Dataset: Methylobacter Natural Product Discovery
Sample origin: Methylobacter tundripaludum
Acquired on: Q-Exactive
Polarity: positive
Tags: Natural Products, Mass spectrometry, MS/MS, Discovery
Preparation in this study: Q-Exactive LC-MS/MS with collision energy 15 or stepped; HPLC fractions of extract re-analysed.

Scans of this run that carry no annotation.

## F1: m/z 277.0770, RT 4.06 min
277.0771 100
259.1301 77
159.0416 15
217.0414 13

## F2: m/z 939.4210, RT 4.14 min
396.1640 100
438.1744 85
939.4223 37
304.1047 25
420.1639 21
294.1205 14
378.1536 8
325.1267 7
179.0425 6
135.0528 4

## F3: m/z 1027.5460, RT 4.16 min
485.2729 100
424.1839 67
1027.5466 64
222.0848 42
335.1679 31
598.3580 28
304.1987 23
537.2677 21
531.2894 18
250.0795 16
403.2682 13
432.2579 13
290.1833 13
467.2631 7
289.1512 6
452.1787 6
415.2321 6
388.2209 6
902.2318 5
293.1579 4
492.8397 4
531.3267 4
443.8717 4
936.4889 4
354.1981 4

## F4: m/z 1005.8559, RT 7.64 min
705.5898 100
1005.8560 16
158.9642 12
876.6325 9
761.9756 9
243.7343 9
139.8963 8
458.4994 8
740.3823 8
631.6832 8
398.9185 8
715.2756 8
803.8491 8
915.7430 8
482.8097 8
463.4394 8
397.7552 7
98.1188 7
141.8451 7
241.9644 7
70.0665 6
90.9767 6
143.9819 6
157.9013 6
61.0736 6

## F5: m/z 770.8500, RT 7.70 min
226.9514 100
158.9640 55
90.9766 49
498.9008 15
362.9262 13
430.9135 12
566.8886 5

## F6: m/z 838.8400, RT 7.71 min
226.9515 100
158.9641 49
90.9766 37
362.9264 18
566.8883 13
430.9137 12
294.9382 5
702.8631 4

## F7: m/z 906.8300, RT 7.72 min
226.9515 100
90.9766 44
158.9641 39
216.9226 20
430.9136 11
362.9263 10
634.8770 9
498.9004 5
